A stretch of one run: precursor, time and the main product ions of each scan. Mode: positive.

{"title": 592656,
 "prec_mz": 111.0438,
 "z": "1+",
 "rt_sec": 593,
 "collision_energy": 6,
 "Mz": [111.044, 111.077],
 "abundance": [999, 32]}

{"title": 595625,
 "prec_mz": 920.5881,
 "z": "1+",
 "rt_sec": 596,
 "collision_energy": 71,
 "Mz": [104.106, 136.928, 141.067, 146.980, 240.094, 280.022, 282.225, 299.140, 337.022, 342.304, 393.081, 435.317, 459.462, 519.169, 537.306, 541.317, 585.071],
 "abundance": [342, 155, 415, 74, 687, 999, 434, 120, 476, 65, 277, 360, 102, 92, 220, 202, 199]}

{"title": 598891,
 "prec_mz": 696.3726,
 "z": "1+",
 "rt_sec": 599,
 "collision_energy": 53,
 "Mz": [119.085, 141.068, 147.116, 148.118, 151.014, 159.111, 161.136, 163.013, 175.012, 181.022, 187.016, 208.131, 227.044, 239.045, 260.990, 295.108, 336.996, 337.021, 338.025, 393.082, 394.089, 413.055, 469.115, 470.108, 525.175, 526.192, 581.237, 582.245],
 "abundance": [43, 91, 429, 30, 38, 26, 27, 74, 89, 27, 34, 35, 170, 199, 37, 58, 29, 999, 60, 608, 48, 44, 235, 27, 227, 43, 191, 78]}

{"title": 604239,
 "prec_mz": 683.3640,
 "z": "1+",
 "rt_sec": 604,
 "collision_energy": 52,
 "Mz": [105.068, 141.067, 142.070, 147.117, 148.123, 161.131, 163.014, 169.003, 175.016, 176.015, 189.162, 190.162, 227.043, 239.045, 239.068, 254.983, 313.134, 336.830, 337.023, 338.025, 393.084, 394.098, 469.113, 525.175, 565.241, 581.232, 581.268, 639.381],
 "abundance": [31, 47, 65, 197, 36, 92, 101, 33, 85, 35, 74, 37, 70, 110, 93, 36, 47, 39, 999, 91, 477, 38, 101, 387, 42, 215, 96, 33]}

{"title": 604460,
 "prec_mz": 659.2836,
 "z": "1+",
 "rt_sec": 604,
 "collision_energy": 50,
 "Mz": [103.074, 104.105, 105.059, 107.083, 114.088, 119.083, 128.109, 132.863, 133.084, 140.079, 141.070, 175.014, 178.114, 183.033, 226.964, 227.204, 262.078, 279.229, 283.261, 292.198, 327.201, 327.225, 337.024, 361.199, 479.114, 639.189, 659.277],
 "abundance": [252, 364, 393, 597, 265, 955, 57, 69, 560, 279, 392, 367, 441, 168, 260, 82, 597, 278, 122, 999, 291, 155, 428, 287, 150, 369, 548]}

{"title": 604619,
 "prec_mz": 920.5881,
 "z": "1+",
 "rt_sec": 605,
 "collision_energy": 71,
 "Mz": [104.106, 105.114, 163.027, 231.203, 239.046, 251.041, 280.261, 283.107, 295.110, 305.076, 337.022, 378.314, 488.267, 505.140, 565.086, 917.573],
 "abundance": [999, 72, 300, 132, 193, 132, 229, 243, 151, 137, 285, 289, 185, 221, 194, 100]}

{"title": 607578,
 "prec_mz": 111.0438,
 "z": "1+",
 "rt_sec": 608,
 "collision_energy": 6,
 "Mz": [111.044, 111.081],
 "abundance": [999, 35]}

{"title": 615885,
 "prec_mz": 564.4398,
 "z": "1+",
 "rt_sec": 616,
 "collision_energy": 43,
 "Mz": [101.059, 104.106, 105.110, 117.069, 124.999, 128.059, 129.075, 135.080, 147.116, 149.091, 163.147, 166.064, 177.163, 181.024, 184.072, 185.076, 188.147, 211.062, 230.093, 235.165, 240.096, 281.153, 293.181, 309.122, 310.207, 320.267, 321.128, 547.428],
 "abundance": [28, 999, 18, 10, 176, 13, 16, 12, 14, 10, 14, 94, 12, 16, 338, 38, 13, 16, 20, 25, 22, 13, 12, 15, 11, 16, 15, 16]}

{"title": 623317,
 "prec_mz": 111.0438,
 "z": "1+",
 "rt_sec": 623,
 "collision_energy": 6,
 "Mz": [111.044, 111.082],
 "abundance": [999, 31]}

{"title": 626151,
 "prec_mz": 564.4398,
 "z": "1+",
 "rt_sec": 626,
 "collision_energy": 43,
 "Mz": [104.106, 105.110, 107.083, 109.103, 111.081, 115.073, 124.999, 135.076, 150.100, 151.116, 157.101, 161.132, 163.112, 166.062, 181.024, 181.088, 184.072, 185.069, 188.151, 191.107, 205.189, 209.018, 217.153, 224.111, 245.126, 264.122, 294.052, 390.200],
 "abundance": [999, 30, 17, 58, 15, 25, 313, 16, 24, 14, 16, 19, 24, 111, 32, 21, 179, 14, 16, 38, 13, 14, 17, 13, 18, 13, 16, 16]}

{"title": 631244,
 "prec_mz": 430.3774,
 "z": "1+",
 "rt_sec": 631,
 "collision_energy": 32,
 "Mz": [107.084, 109.100, 111.115, 119.084, 121.063, 121.101, 123.115, 136.087, 137.096, 139.073, 145.102, 149.095, 151.074, 159.117, 163.109, 164.082, 165.090, 166.093, 173.130, 175.111, 177.091, 177.126, 189.127, 190.097, 191.106, 203.104, 205.121, 219.134],
 "abundance": [21, 43, 19, 13, 21, 16, 20, 53, 26, 37, 15, 55, 13, 18, 78, 139, 999, 76, 20, 16, 90, 14, 20, 14, 47, 13, 90, 26]}

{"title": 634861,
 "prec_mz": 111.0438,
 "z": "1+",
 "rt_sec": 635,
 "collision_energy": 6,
 "Mz": [110.121, 111.044, 111.114],
 "abundance": [18, 999, 6]}

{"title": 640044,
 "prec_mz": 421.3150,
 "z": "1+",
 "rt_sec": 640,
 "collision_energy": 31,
 "Mz": [109.100, 123.118, 135.077, 149.020, 159.109, 172.139, 191.116, 195.065, 208.112, 209.125, 210.109, 218.126, 219.112, 251.048, 275.173, 276.166, 280.185, 292.200, 293.187, 294.185, 302.183, 303.181, 305.212, 334.349, 358.244, 376.257, 377.210, 377.258],
 "abundance": [29, 53, 23, 103, 18, 22, 28, 15, 19, 144, 55, 23, 27, 36, 49, 34, 19, 54, 182, 24, 207, 14, 22, 31, 50, 999, 17, 306]}

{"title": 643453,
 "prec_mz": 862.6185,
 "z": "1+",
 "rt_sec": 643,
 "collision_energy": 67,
 "Mz": [102.055, 117.069, 124.999, 125.092, 130.163, 146.977, 172.131, 184.072, 185.074, 206.047, 209.167, 220.914, 250.252, 252.045, 252.268, 262.248, 264.266, 295.947, 396.384, 420.228, 443.362, 480.207, 523.277, 859.646],
 "abundance": [260, 282, 88, 185, 55, 373, 164, 999, 187, 160, 264, 210, 145, 206, 330, 414, 800, 198, 313, 187, 204, 87, 53, 143]}

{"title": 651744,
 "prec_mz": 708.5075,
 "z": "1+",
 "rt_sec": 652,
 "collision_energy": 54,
 "Mz": [104.106, 105.110, 124.999, 126.002, 166.063, 184.072, 185.075, 186.077, 327.075, 383.138, 439.199, 495.265],
 "abundance": [29, 11, 272, 33, 14, 999, 240, 84, 33, 52, 103, 67]}

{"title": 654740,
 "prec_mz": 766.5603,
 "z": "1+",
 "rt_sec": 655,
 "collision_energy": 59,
 "Mz": [102.126, 105.068, 107.084, 109.064, 109.100, 115.054, 116.061, 117.069, 117.088, 119.086, 121.102, 124.999, 129.067, 131.086, 143.081, 157.096, 163.014, 166.059, 184.072, 184.123, 185.077, 199.167, 227.195, 262.247, 264.264, 283.278, 309.276, 376.267],
 "abundance": [126, 75, 42, 39, 29, 33, 20, 49, 24, 49, 38, 284, 57, 37, 25, 49, 21, 21, 999, 44, 44, 36, 35, 25, 42, 41, 32, 28]}

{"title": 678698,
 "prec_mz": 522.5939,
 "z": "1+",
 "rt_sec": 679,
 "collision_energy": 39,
 "Mz": [104.106, 124.999, 137.128, 147.065, 184.071, 268.299, 270.311, 271.320, 298.301, 298.346, 299.349, 505.550, 520.533, 520.580, 522.593],
 "abundance": [67, 7, 23, 6, 41, 10, 78, 9, 14, 37, 5, 5, 10, 27, 999]}

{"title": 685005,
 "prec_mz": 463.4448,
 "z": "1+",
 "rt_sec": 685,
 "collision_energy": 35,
 "Mz": [124.085, 131.084, 180.151, 184.071, 198.180, 240.029, 250.113, 251.195, 252.205, 264.255, 279.230, 295.255, 322.280, 347.115, 349.305, 351.320, 351.751, 352.331, 377.996, 407.383, 407.447, 408.385, 463.445],
 "abundance": [20, 34, 33, 6, 22, 14, 28, 7, 31, 34, 13, 80, 8, 7, 25, 234, 7, 29, 12, 518, 19, 209, 999]}

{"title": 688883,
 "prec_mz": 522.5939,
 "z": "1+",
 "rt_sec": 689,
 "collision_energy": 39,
 "Mz": [104.106, 125.904, 171.134, 184.071, 252.271, 264.264, 265.268, 269.299, 270.278, 270.319, 271.316, 346.103, 522.592],
 "abundance": [50, 5, 19, 110, 24, 12, 7, 39, 19, 83, 12, 10, 999]}

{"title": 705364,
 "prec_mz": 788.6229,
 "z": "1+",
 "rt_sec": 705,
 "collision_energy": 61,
 "Mz": [104.106, 124.999, 166.063, 184.073, 184.123, 184.145, 185.076],
 "abundance": [20, 221, 22, 999, 25, 18, 18]}

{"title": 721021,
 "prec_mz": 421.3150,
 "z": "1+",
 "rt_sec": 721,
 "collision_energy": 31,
 "Mz": [123.118, 137.036, 137.132, 149.017, 193.106, 208.147, 209.129, 210.116, 218.125, 219.105, 232.135, 252.046, 274.187, 275.177, 292.197, 293.183, 294.184, 302.184, 303.188, 358.245, 376.257, 377.261, 377.725, 392.156],
 "abundance": [14, 13, 13, 12, 14, 19, 88, 17, 36, 12, 19, 14, 33, 33, 157, 189, 32, 147, 84, 44, 999, 355, 11, 10]}

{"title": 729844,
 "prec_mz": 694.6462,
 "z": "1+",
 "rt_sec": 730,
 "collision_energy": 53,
 "Mz": [161.129, 184.072, 202.116, 214.246, 217.193, 268.294, 282.312, 284.267, 493.553, 538.590, 539.590],
 "abundance": [374, 312, 280, 225, 161, 395, 999, 59, 189, 461, 504]}

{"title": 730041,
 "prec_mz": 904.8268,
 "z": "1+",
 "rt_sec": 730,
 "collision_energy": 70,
 "Mz": [104.106, 107.083, 111.115, 125.000, 146.980, 147.056, 147.114, 148.118, 149.133, 153.887, 166.061, 178.919, 184.071, 185.093, 265.251, 411.112, 448.001],
 "abundance": [101, 40, 18, 374, 15, 17, 97, 49, 49, 34, 43, 34, 999, 44, 69, 24, 25]}

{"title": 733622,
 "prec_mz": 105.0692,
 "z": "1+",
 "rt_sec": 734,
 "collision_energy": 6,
 "Mz": [103.053, 105.069],
 "abundance": [154, 999]}

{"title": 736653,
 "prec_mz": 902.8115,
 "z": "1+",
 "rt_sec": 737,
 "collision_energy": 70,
 "Mz": [119.086, 124.999, 133.100, 135.113, 146.981, 184.072, 188.147, 404.304, 525.010, 620.639, 773.852],
 "abundance": [126, 163, 89, 76, 999, 938, 194, 128, 41, 90, 46]}

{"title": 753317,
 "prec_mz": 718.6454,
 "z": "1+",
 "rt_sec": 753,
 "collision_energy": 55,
 "Mz": [101.058, 104.106, 109.100, 123.111, 124.999, 149.129, 163.147, 166.065, 184.072, 255.228, 446.993],
 "abundance": [519, 300, 531, 999, 440, 282, 347, 355, 435, 392, 768]}

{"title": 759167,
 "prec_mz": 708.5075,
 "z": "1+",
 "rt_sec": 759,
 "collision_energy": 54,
 "Mz": [107.083, 124.999, 127.000, 147.120, 184.072, 189.165, 209.117, 247.203, 251.044, 269.242, 277.273, 302.824, 304.310, 307.106, 313.171, 327.046, 327.075, 352.306, 383.138, 422.429, 439.199, 475.318, 495.259, 545.295, 551.315, 607.394, 681.476, 705.506],
 "abundance": [48, 50, 76, 63, 377, 47, 56, 77, 156, 66, 54, 51, 55, 110, 39, 73, 405, 49, 553, 34, 527, 61, 999, 65, 71, 41, 60, 36]}

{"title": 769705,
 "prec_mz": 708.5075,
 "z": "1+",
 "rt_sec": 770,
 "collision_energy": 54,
 "Mz": [104.103, 111.088, 124.999, 147.112, 161.131, 184.071, 185.074, 225.158, 251.045, 261.165, 307.105, 320.333, 327.078, 383.138, 384.012, 439.198, 440.660, 478.215, 495.258, 495.318, 551.338, 592.464, 705.707],
 "abundance": [45, 80, 49, 97, 85, 62, 52, 81, 44, 55, 60, 81, 133, 488, 10, 999, 23, 18, 692, 45, 28, 81, 35]}

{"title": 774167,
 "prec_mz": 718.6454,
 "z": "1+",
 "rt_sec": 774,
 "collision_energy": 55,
 "Mz": [107.047, 114.088, 123.113, 142.082, 148.110, 184.071, 226.139, 228.208, 245.034, 249.986, 259.059, 262.253, 310.280, 339.847, 436.122, 506.676, 571.413, 718.653],
 "abundance": [160, 318, 139, 119, 140, 357, 823, 63, 562, 369, 149, 999, 614, 589, 345, 629, 109, 300]}

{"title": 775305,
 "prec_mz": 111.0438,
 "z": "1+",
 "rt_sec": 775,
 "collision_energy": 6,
 "Mz": [110.061, 111.044, 111.081],
 "abundance": [12, 999, 26]}

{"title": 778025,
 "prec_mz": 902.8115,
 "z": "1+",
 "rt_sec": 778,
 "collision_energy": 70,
 "Mz": [104.109, 122.072, 123.113, 125.000, 133.100, 135.113, 146.978, 148.118, 164.931, 167.062, 184.072, 200.146, 204.893, 228.880, 235.004, 241.086, 248.803, 254.818, 258.851, 262.253, 264.268, 278.993, 297.005, 424.673, 514.355, 619.540, 630.428, 900.672],
 "abundance": [345, 264, 124, 502, 382, 333, 463, 224, 126, 150, 999, 218, 456, 142, 461, 111, 274, 138, 215, 135, 228, 320, 138, 170, 264, 390, 123, 229]}

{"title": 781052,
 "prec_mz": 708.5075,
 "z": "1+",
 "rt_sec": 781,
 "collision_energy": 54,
 "Mz": [109.102, 118.919, 123.113, 129.051, 132.094, 133.100, 163.015, 180.102, 184.071, 227.200, 235.143, 251.045, 281.294, 283.049, 283.262, 302.254, 307.096, 327.076, 353.156, 363.167, 383.137, 401.136, 408.383, 439.201, 495.262, 551.317, 621.161, 657.900],
 "abundance": [50, 50, 30, 45, 37, 25, 43, 32, 165, 84, 31, 101, 26, 25, 31, 34, 32, 311, 79, 28, 332, 29, 43, 691, 999, 36, 26, 25]}

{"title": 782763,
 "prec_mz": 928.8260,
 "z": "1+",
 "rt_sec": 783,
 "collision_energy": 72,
 "Mz": [102.094, 104.107, 124.999, 135.113, 145.099, 146.981, 184.071, 217.116, 233.011, 256.226, 264.002, 271.969, 298.337, 348.362, 368.410, 370.739, 376.387, 379.121, 448.687, 499.108, 507.790, 513.321, 554.654, 601.323, 639.575, 686.385, 762.568, 925.687],
 "abundance": [181, 215, 335, 253, 178, 734, 999, 522, 229, 136, 192, 692, 257, 141, 66, 123, 235, 70, 191, 95, 74, 124, 96, 206, 103, 100, 99, 181]}

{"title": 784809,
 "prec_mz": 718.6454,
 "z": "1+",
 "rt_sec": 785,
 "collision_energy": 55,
 "Mz": [101.055, 102.125, 109.100, 123.079, 124.999, 125.093, 149.061, 149.078, 157.063, 157.098, 161.134, 167.110, 170.116, 184.071, 197.005, 226.073, 227.011, 233.150, 245.050, 270.053, 311.296, 581.317],
 "abundance": [793, 696, 266, 695, 84, 700, 389, 373, 232, 478, 148, 158, 179, 139, 999, 728, 406, 367, 210, 111, 143, 214]}

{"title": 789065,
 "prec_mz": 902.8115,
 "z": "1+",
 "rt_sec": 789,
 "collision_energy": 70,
 "Mz": [105.068, 107.083, 111.078, 122.107, 125.003, 133.104, 146.979, 164.064, 184.071, 238.100, 331.028, 372.733, 383.248, 478.314, 490.116, 502.326, 561.326, 563.259, 564.276, 749.392],
 "abundance": [299, 147, 203, 91, 70, 294, 618, 56, 999, 77, 284, 133, 172, 153, 55, 63, 98, 228, 223, 132]}

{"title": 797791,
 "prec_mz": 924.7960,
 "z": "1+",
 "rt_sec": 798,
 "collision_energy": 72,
 "Mz": [101.062, 109.100, 124.999, 146.980, 163.017, 163.112, 184.074, 208.100, 221.075, 227.158, 230.118, 235.030, 254.822, 256.818, 260.811, 264.271, 283.263, 300.048, 310.759, 313.269, 333.821, 424.673, 465.033, 465.055, 469.213, 504.334, 579.768, 652.587],
 "abundance": [196, 235, 825, 999, 209, 670, 706, 333, 360, 239, 508, 339, 212, 581, 212, 488, 177, 408, 284, 669, 313, 213, 417, 244, 196, 277, 352, 261]}

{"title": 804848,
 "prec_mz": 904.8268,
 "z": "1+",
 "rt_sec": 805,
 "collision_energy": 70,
 "Mz": [106.987, 107.084, 110.103, 114.085, 123.079, 124.999, 147.116, 163.009, 164.984, 184.073, 193.012, 206.192, 228.162, 245.115, 253.149, 256.917, 258.829, 260.963, 266.994, 301.045, 374.737, 382.764, 483.239, 554.241, 554.327, 554.566, 583.733, 609.339],
 "abundance": [375, 482, 579, 122, 285, 288, 343, 257, 283, 999, 236, 693, 140, 125, 237, 280, 333, 242, 435, 279, 294, 132, 145, 258, 187, 413, 187, 109]}

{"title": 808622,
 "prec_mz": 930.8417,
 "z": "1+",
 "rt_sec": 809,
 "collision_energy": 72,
 "Mz": [111.114, 119.086, 146.980, 156.961, 162.942, 163.015, 166.060, 168.108, 184.071, 206.003, 221.934, 250.256, 250.802, 264.264, 278.277, 283.929, 286.988, 332.086, 364.855, 375.812, 504.348, 556.009, 652.497, 663.532, 666.394, 672.121, 775.015, 790.515],
 "abundance": [234, 766, 313, 349, 213, 999, 394, 140, 485, 142, 217, 188, 291, 227, 166, 174, 299, 112, 243, 204, 243, 124, 124, 109, 106, 238, 128, 132]}

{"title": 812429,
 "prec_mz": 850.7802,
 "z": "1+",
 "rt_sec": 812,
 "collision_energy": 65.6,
 "Mz": [121.097, 124.996, 126.013, 127.071, 135.077, 146.989, 162.946, 175.143, 184.071, 229.137, 244.012, 255.092, 263.117, 264.265, 273.919, 283.694, 295.116, 297.094, 299.159, 310.305, 313.997, 320.118, 388.091, 512.889, 536.354, 573.396, 585.198, 658.266],
 "abundance": [99, 273, 203, 119, 187, 198, 163, 158, 999, 317, 109, 133, 195, 322, 258, 123, 116, 202, 220, 149, 186, 223, 95, 318, 109, 109, 91, 189]}

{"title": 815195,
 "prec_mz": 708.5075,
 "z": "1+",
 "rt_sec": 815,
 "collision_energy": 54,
 "Mz": [104.106, 105.032, 120.079, 121.062, 125.088, 135.011, 145.018, 161.129, 175.110, 184.073, 185.077, 195.135, 251.072, 282.270, 285.126, 307.099, 308.757, 327.073, 363.167, 371.053, 383.138, 439.200, 439.243, 495.266, 497.273, 506.327, 551.322, 706.512],
 "abundance": [179, 22, 79, 63, 22, 33, 32, 21, 70, 85, 30, 57, 40, 42, 23, 26, 45, 244, 82, 31, 509, 999, 36, 752, 45, 59, 71, 36]}

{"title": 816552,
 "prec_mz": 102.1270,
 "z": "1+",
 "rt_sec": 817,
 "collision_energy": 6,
 "Mz": [102.090, 102.127],
 "abundance": [60, 999]}

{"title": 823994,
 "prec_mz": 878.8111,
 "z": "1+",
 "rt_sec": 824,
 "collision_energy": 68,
 "Mz": [104.021, 111.099, 123.078, 124.999, 135.114, 161.131, 163.013, 166.060, 184.072, 184.146, 184.170, 184.941, 198.063, 206.042, 221.913, 232.108, 238.247, 259.092, 265.273, 280.299, 310.306, 311.310, 316.768, 377.219, 381.774, 465.228, 582.589, 620.640],
 "abundance": [45, 80, 185, 172, 137, 56, 109, 197, 999, 78, 42, 159, 110, 97, 66, 90, 66, 40, 69, 135, 38, 66, 43, 55, 41, 138, 79, 64]}

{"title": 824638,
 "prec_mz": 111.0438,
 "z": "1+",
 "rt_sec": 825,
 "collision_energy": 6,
 "Mz": [110.061, 111.044, 111.080, 111.138],
 "abundance": [30, 999, 35, 7]}

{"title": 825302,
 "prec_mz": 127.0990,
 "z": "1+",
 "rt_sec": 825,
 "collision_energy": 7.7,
 "Mz": [103.053],
 "abundance": [999]}

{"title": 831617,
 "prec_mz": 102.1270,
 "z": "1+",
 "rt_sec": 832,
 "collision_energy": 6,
 "Mz": [102.090, 102.127],
 "abundance": [14, 999]}

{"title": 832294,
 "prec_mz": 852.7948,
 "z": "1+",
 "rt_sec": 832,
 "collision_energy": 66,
 "Mz": [107.083, 109.098, 111.078, 123.121, 124.936, 124.997, 137.058, 137.135, 149.129, 166.059, 184.071, 191.140, 192.182, 194.151, 201.098, 234.108, 235.859, 247.203, 254.822, 256.794, 264.269, 270.886, 283.258, 299.759, 308.761, 310.753, 364.717, 523.686],
 "abundance": [280, 230, 149, 99, 217, 218, 296, 68, 138, 150, 999, 60, 163, 265, 159, 222, 194, 122, 253, 107, 157, 96, 66, 64, 119, 87, 116, 63]}

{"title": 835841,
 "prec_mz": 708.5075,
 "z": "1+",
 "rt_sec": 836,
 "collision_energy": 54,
 "Mz": [121.063, 159.067, 184.076, 187.083, 192.061, 192.842, 206.054, 219.075, 251.045, 296.122, 307.107, 327.075, 327.109, 327.380, 336.229, 342.730, 348.814, 383.136, 383.178, 409.319, 439.201, 450.466, 495.263, 495.598, 495.876, 551.330, 587.519, 618.611],
 "abundance": [90, 79, 116, 128, 44, 36, 25, 34, 47, 157, 163, 127, 14, 53, 27, 16, 38, 550, 24, 56, 999, 61, 944, 37, 18, 119, 30, 36]}

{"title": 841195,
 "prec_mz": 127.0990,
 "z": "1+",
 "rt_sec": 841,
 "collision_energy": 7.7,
 "Mz": [111.044],
 "abundance": [999]}

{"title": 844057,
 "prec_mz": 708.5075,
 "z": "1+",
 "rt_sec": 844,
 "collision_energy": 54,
 "Mz": [117.050, 121.062, 122.080, 139.072, 159.023, 159.983, 161.129, 205.069, 251.045, 264.087, 307.105, 327.077, 363.168, 365.314, 380.282, 383.140, 416.310, 420.655, 423.439, 424.651, 439.201, 472.338, 495.263, 495.853, 508.245, 547.403, 551.321, 705.495],
 "abundance": [45, 36, 48, 75, 34, 14, 16, 26, 65, 18, 56, 282, 19, 51, 15, 471, 85, 41, 26, 27, 999, 72, 807, 37, 30, 32, 45, 28]}

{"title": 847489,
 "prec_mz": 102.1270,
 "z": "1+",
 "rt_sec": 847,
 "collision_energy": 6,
 "Mz": [102.045, 102.127, 102.266],
 "abundance": [46, 999, 14]}

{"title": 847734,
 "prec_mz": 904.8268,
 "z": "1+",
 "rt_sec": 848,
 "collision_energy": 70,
 "Mz": [106.079, 109.101, 142.076, 146.980, 149.130, 184.072, 206.113, 233.996, 237.123, 249.123, 252.797, 256.006, 285.256, 286.299, 302.745, 306.767, 318.773, 347.117, 378.364, 419.251, 479.664, 518.598, 558.278, 579.820, 579.911, 588.531, 675.336, 901.635],
 "abundance": [229, 633, 262, 114, 318, 425, 89, 237, 143, 349, 72, 64, 188, 130, 129, 176, 109, 182, 117, 88, 161, 125, 214, 999, 74, 61, 73, 204]}

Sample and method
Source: Homo sapiens
MS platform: Agilent 6550 QTOF
Sample: material: follicular fluid; method: RPLC positive mode; clinical group: unexplained infertility; fertility status: UI; sample source: Follicular fluid
Study: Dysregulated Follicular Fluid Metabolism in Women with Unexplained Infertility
